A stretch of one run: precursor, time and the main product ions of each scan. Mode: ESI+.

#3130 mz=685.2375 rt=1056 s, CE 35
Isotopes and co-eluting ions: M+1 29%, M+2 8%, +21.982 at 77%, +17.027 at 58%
324.7025	34
434.0286	16
483.4914	9
487.8982	55
507.3609	11
650.1258	100
666.9509	14
667.9297	10

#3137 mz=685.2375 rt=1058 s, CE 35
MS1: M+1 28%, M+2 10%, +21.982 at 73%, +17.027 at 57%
324.8257	9
342.3975	22
343.0108	56
428.9847	5
468.3409	5
502.3745	20
504.6927	15
539.4789	8
615.6025	7
648.8759	16
649.8011	6
666.9345	100

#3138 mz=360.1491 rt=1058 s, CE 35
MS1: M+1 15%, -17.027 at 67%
306.8035	9
325.0351	21
342.8741	100

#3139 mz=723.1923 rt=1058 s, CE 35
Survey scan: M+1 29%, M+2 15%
381.3956	100

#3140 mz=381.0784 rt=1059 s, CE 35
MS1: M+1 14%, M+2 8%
213.2085	30
262.8440	46
288.9708	50
290.9477	69
343.3328	85
363.2259	100

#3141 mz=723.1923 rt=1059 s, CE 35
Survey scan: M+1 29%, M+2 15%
381.2098	35
382.0003	47
486.3561	11
522.1309	100
552.0579	32
624.8842	24
709.9911	23

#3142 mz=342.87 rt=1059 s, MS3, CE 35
162.9673	48
217.3902	24
257.0700	33
295.8196	100
325.0460	36

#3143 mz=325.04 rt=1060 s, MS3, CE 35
163.2152	100

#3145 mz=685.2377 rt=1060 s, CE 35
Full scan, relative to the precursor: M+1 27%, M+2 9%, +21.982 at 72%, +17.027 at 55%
288.7790	7
324.9025	43
342.7468	53
376.8832	10
380.1019	7
486.2090	8
487.0085	14
504.7891	20
622.3769	5
648.4097	8
649.0630	12
667.0501	100

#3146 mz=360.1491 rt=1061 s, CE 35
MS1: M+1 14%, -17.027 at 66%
306.7042	7
324.8716	15
342.9061	100

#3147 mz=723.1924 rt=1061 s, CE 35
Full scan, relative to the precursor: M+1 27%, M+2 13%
381.1362	85
522.1795	50
552.2572	59
625.1796	100

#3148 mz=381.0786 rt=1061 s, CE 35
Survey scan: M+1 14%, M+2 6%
189.0662	16
255.1704	36
282.1418	27
291.2432	50
311.9452	22
321.1334	46
355.2903	15
363.2651	59
371.8884	49
373.1793	100

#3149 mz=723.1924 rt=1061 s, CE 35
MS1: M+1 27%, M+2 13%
380.9726	100
382.1124	54
415.2646	17
626.4427	37

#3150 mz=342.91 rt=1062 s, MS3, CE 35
306.5807	6
325.0398	100

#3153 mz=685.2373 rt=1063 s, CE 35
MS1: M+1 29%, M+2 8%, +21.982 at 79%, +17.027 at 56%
324.9796	61
341.2643	7
342.9517	100
449.3460	17
486.9409	14
504.8406	38
538.9739	25
647.4799	15
648.7477	55
666.7204	84

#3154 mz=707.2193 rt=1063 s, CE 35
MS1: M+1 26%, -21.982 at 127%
365.2016	100

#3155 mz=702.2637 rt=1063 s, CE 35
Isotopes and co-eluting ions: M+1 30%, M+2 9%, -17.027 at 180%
424.9563	11
686.3600	100

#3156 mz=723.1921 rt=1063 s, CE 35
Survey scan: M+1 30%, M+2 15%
269.0705	65
446.3205	64
560.2968	72
563.2858	100

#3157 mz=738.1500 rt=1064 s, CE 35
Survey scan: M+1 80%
437.9302	5
456.1861	100
458.7592	9
492.0721	8
539.8157	5
557.9869	5
618.2855	5
619.0453	12
678.4999	6
679.1412	4
719.7641	14

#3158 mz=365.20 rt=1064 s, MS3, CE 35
171.9842	4
184.9889	6
203.1121	7
305.1922	100
334.6490	5
347.1473	93

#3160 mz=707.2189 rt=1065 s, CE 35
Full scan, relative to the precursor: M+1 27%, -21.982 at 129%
365.1580	100

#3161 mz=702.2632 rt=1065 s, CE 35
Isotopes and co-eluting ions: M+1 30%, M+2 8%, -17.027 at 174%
584.9960	100
634.6969	14
684.9256	31

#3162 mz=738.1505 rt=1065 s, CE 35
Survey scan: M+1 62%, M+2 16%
437.8923	13
456.1606	100
619.0613	6
702.4339	11
720.2830	6

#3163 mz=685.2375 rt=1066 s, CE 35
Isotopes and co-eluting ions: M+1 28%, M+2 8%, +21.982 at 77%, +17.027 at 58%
589.1987	23
651.1525	16
668.5184	100
669.1983	23

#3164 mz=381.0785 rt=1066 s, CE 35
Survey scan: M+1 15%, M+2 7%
129.9731	9
220.1740	100
263.2227	9
324.9582	27
363.3156	7

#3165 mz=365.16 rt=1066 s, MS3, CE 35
185.1427	5
203.1431	11
245.1491	8
305.1932	100
347.1345	73

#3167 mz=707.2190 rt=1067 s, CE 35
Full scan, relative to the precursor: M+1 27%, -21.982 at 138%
365.2224	100

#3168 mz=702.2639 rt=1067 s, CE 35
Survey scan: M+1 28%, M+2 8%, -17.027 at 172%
343.2498	53
345.8142	58
375.4281	25
459.2272	48
530.7584	100
538.9176	60
685.1564	95

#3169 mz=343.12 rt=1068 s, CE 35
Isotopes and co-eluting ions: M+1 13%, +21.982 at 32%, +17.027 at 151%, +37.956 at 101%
162.9853	7
180.8648	8
324.3845	10
324.9953	100

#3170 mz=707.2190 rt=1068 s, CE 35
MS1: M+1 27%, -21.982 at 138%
365.1392	100
366.2629	44

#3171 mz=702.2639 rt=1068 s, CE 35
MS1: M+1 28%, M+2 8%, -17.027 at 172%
211.5448	36
287.2018	100
460.6845	53

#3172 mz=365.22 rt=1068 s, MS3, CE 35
203.1354	13
275.0370	4
305.1744	100
347.2412	87

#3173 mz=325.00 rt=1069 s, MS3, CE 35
162.7240	100
268.9640	18
270.9808	50
289.2734	32

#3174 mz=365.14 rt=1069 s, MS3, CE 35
184.7898	7
202.8134	6
245.2082	21
305.1114	100
306.0672	28
335.3334	7
347.3392	100

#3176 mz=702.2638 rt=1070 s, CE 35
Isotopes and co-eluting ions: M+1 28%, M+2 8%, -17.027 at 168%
279.2244	100
368.0205	32
493.1989	38
612.2021	47

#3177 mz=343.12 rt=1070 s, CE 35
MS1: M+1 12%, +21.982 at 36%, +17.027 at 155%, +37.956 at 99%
162.9645	4
180.7897	5
324.9260	100

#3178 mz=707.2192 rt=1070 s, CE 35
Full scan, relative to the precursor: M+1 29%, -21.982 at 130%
365.2726	100
366.1351	61

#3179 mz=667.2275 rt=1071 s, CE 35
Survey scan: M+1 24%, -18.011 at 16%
170.1772	20
324.6783	45
342.3339	19
486.8909	100
504.2546	24
571.1255	56
648.9633	62

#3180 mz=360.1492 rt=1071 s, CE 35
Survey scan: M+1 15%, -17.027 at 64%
272.0096	8
312.3221	6
324.9133	7
325.9587	27
343.3839	31
344.0174	100
352.4074	5
353.0998	6

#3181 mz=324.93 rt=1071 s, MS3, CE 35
155.6810	23
162.8035	33
207.1083	91
270.8691	34
279.3528	76
305.3423	100

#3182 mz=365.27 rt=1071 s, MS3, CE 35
136.1510	6
185.1574	16
203.1238	19
245.2562	8
305.2060	100
306.2502	28
347.2061	63
348.2077	22

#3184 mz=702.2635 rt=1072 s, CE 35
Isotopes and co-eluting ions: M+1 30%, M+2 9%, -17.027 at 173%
306.9540	23
343.1922	64
504.8839	12
607.2967	14
666.5526	21
680.1369	14
684.6431	22
685.6584	100

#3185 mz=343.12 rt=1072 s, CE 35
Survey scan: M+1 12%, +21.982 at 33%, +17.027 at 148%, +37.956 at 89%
162.9534	13
324.8260	100

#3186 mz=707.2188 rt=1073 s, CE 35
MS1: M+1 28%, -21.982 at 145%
365.1499	100
366.2104	39

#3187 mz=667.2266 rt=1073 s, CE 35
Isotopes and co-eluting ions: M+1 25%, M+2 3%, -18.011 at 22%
272.3014	61
324.9069	96
343.2513	92
366.0050	30
486.7963	36
520.7591	82
546.9743	47
548.9916	81
568.9521	33
589.1911	100
648.2078	93
649.1619	84

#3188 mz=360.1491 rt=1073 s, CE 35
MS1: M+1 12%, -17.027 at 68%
242.1559	6
271.0720	4
272.0356	5
307.2262	6
307.8517	8
325.2775	12
325.9512	33
343.3438	32
344.0868	100
350.1159	5
353.2538	7

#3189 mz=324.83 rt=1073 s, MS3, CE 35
205.2161	31
259.1825	56
263.3753	56
304.9732	100
307.2692	42

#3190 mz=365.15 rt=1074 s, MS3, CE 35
184.8678	5
203.1251	24
305.1859	100
306.2070	6
335.3845	5
347.1519	48
348.1588	13

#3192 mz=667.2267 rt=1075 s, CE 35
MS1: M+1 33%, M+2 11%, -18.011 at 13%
325.1925	17
343.0622	5
365.9849	35
427.1153	15
486.1043	25
486.8016	25
504.8219	6
540.6807	4
648.9744	100
649.6081	12

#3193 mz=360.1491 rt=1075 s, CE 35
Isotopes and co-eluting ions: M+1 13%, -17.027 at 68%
164.0885	6
271.8290	8
281.1427	6
307.9857	9
312.2922	6
325.9044	27
332.2149	9
335.1982	4
342.9673	18
343.9930	100
353.1447	32

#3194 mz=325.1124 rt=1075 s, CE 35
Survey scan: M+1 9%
162.9045	5
268.1586	100
269.2616	37

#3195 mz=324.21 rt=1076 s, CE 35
268.2283	100

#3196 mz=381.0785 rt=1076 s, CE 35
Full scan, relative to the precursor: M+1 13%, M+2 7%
220.1317	100
221.8726	15
326.0568	8
352.2352	8

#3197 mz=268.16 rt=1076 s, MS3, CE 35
212.0401	100
252.1397	8

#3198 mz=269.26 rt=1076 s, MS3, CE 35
194.9133	5
212.0664	17
213.1503	100
253.3350	10

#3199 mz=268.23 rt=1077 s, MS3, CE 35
212.0546	100
252.1851	6

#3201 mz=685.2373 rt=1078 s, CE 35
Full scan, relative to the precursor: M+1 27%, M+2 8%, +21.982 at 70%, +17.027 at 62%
241.4469	100
668.1900	20

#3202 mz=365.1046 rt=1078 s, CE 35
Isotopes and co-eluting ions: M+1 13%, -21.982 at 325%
303.2089	6
305.0711	100
305.8737	7
317.0496	5
335.3657	6
347.2448	62
355.7426	7

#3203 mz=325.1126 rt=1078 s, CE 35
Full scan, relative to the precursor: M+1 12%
268.1789	100
269.1194	71
306.9988	6

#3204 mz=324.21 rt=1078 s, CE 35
268.1406	100

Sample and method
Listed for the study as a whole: food metagenome, blank sample
MS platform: LTQ-FT (Thermo Fisher Scientific)
Sample: food: Yogurt; organism: food metagenome
Dataset: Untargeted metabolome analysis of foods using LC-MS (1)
